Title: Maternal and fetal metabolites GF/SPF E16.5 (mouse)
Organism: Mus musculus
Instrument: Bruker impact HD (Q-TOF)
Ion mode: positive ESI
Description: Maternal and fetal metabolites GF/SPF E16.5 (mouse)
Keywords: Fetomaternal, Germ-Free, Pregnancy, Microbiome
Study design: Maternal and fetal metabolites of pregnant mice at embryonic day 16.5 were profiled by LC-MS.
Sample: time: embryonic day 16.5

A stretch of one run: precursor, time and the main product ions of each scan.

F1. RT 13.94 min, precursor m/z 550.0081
strong (>30%): 526.994
medium (5-30%): 115.958 133.969 527.492 527.992 528.994 538.501
weak (<5%): 74.930 113.963 116.961 184.949 230.933 247.931 342.920 508.987 515.475 517.986 518.493 525.988 526.492 538.995 545.954

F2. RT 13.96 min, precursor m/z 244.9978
strong (>30%): 156.980 157.963 158.972 175.972 176.994 203.970 204.975 221.984 222.990
medium (5-30%): 98.971 128.986 131.946 142.954 149.959 159.978 160.961 172.978 174.973 176.017 192.000 193.988 228.938

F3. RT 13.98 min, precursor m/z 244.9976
strong (>30%): 156.981 175.980 203.971 204.973 221.980
medium (5-30%): 79.050 113.966 128.952 132.960 144.025 149.960 157.970 158.972 161.963 172.977 176.984 181.045 192.970 220.973 222.987 231.946 235.962

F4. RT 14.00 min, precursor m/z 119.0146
strong (>30%): 108.012 113.964
medium (5-30%): 76.932 84.999 86.944 87.004 89.964 90.900 94.008 97.952 102.012 105.929 105.985 107.018 111.972 112.979 119.014

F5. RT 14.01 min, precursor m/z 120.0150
strong (>30%): 99.010 108.014
medium (5-30%): 85.006 95.994 96.940 97.018 99.044 99.957 104.937 106.018 106.939 107.982 108.907 110.983 111.968 112.975 113.961 117.013
weak (<5%): 90.904 109.961

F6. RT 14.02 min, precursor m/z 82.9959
strong (>30%): 77.998 82.997
medium (5-30%): 75.491 77.000 79.514

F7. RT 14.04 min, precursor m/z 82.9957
strong (>30%): 77.997 79.518 82.997
medium (5-30%): 77.000 77.501

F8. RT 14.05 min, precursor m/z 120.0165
strong (>30%): 108.014 111.967
medium (5-30%): 99.010 99.959 108.958 109.019 112.980 113.961 114.980 115.946 117.014
weak (<5%): 91.002

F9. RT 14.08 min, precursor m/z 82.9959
strong (>30%): 77.998 78.498
medium (5-30%): 79.017 79.517 82.994

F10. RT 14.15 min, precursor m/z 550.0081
strong (>30%): 526.993
medium (5-30%): 115.959 133.968 247.933 350.310 360.326 451.896 461.978 525.988 526.496 527.486 527.997 528.990 531.510 536.994 538.496
weak (<5%): 113.960 117.960 229.922 313.809 348.808 395.801

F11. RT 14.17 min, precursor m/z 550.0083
strong (>30%): 526.993
medium (5-30%): 115.958 173.993 299.927 517.983 526.495 527.496 527.997 536.997 538.509
weak (<5%): 166.942 236.007 236.958 319.933 383.344 442.987 471.986 480.809 511.429 519.499 528.484 538.243

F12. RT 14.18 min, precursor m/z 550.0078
strong (>30%): 526.992
medium (5-30%): 115.964 117.959 185.950 248.918 453.951 526.492 527.494 527.993 528.978 529.205 537.000 538.504
weak (<5%): 238.958 288.049 448.809 515.745 526.006 526.938 528.497 529.492 539.007

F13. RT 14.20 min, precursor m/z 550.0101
strong (>30%): 115.958 526.991 527.491
medium (5-30%): 113.962 229.919 267.888 319.930 341.814 344.882 412.935 484.790 508.983 517.974 519.502 526.001 527.103 527.992 528.985 531.504 537.000 538.508 539.495

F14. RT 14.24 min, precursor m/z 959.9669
strong (>30%): 959.966
medium (5-30%): 339.940 407.325 476.756 534.424 584.706 608.905 615.585 657.716 718.703 733.217 748.216 765.703 769.493 776.076 793.647 811.153 812.234 870.693 921.950 922.001 957.980

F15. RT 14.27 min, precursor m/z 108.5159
strong (>30%): 77.999 86.007 87.002 98.013 99.013
medium (5-30%): 77.932 82.994 97.951

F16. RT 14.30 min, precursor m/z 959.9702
strong (>30%): 957.986 959.960
medium (5-30%): 133.986 357.896 364.959 408.428 438.436 535.045 568.614 638.353 642.245 643.632 644.675 730.717 745.199 758.744 813.409 849.943 866.546 867.654 869.050 922.005

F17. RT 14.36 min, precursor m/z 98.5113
strong (>30%): 87.003
medium (5-30%): 78.000 88.005 96.004

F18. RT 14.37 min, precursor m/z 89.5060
strong (>30%): 87.004
medium (5-30%): 77.002 77.998 85.999
weak (<5%): 82.994

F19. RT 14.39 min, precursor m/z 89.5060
strong (>30%): 87.004
medium (5-30%): 77.997 79.500 82.968 83.141 87.510

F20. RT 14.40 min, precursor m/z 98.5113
strong (>30%): 77.956 77.996 87.004 96.005

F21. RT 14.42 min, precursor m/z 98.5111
strong (>30%): 77.998 86.007 87.005 90.008 96.008

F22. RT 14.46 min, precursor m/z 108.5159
strong (>30%): 77.999 86.006 87.001
medium (5-30%): 79.948 81.998 89.122 90.949 96.009

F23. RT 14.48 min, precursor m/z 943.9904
strong (>30%): 943.995
medium (5-30%): 386.259 550.569 554.205 558.769 574.198 575.143 621.149 724.666 755.584 756.197 793.288 825.141 833.902 852.255 871.989 881.617
weak (<5%): 80.950 520.655 690.542 694.897 742.003

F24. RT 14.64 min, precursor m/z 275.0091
strong (>30%): 142.954 158.939 173.958 191.969 214.985
medium (5-30%): 111.984 132.959 146.910 156.836 164.986 171.994 172.978 190.984 192.977 207.019 209.981 212.979 233.990 253.003 259.914 264.929 271.965

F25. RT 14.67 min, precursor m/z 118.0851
strong (>30%): 118.087
medium (5-30%): 76.933 98.976 106.022

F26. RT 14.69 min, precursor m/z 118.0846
strong (>30%): 118.085
medium (5-30%): 75.024 98.011 101.055 115.056
weak (<5%): 98.972 110.970

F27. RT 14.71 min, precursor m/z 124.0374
strong (>30%): 124.037
medium (5-30%): 78.034 80.050 119.934

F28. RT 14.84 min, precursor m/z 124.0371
strong (>30%): 124.038
medium (5-30%): 81.053 121.032
weak (<5%): 83.057 84.960 98.938 105.086 111.003 113.963

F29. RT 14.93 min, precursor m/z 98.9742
strong (>30%): 98.974
medium (5-30%): 87.004

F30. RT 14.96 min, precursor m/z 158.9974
strong (>30%): 98.975
medium (5-30%): 97.966 116.983 118.966 132.958 133.956 134.949 143.950 156.976
weak (<5%): 74.938 81.002 81.961 93.044 105.007 110.019 112.983 114.967 126.041 132.079 135.002 142.953 150.968

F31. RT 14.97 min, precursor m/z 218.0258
strong (>30%): 98.974 132.957 142.954 155.973 173.984 174.977 192.973
medium (5-30%): 84.959 90.945 111.984 112.989 115.957 116.984 143.956 144.022 150.967 158.990 159.015 177.015 191.976 191.991 215.951

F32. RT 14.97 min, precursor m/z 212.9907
strong (>30%): 132.958 142.952 150.968 173.960 191.970
medium (5-30%): 90.949 96.087 97.101 100.948 128.982 129.974 131.949 142.029 149.959 153.976 154.964 155.976 158.934 173.986 184.994 189.081 190.983

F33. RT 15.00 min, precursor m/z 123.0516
strong (>30%): 123.054
medium (5-30%): 78.032 78.981 80.048 91.051 96.042 96.999 97.992 106.004

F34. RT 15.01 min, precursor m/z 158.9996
strong (>30%): 98.974
medium (5-30%): 116.972 116.986 128.960 132.961 134.992 152.965
weak (<5%): 85.985 100.932 100.946 101.059 118.940 121.062 131.965 133.960 143.019 143.952 150.965 151.955 155.043 157.168

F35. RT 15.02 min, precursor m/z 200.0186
strong (>30%): 98.975
medium (5-30%): 90.948 116.984 156.974 157.976 159.943 159.970 174.980 175.985 176.977 177.015
weak (<5%): 99.978 131.992 134.956 144.919 154.960 155.968 158.990 160.962 173.981 177.951 195.015
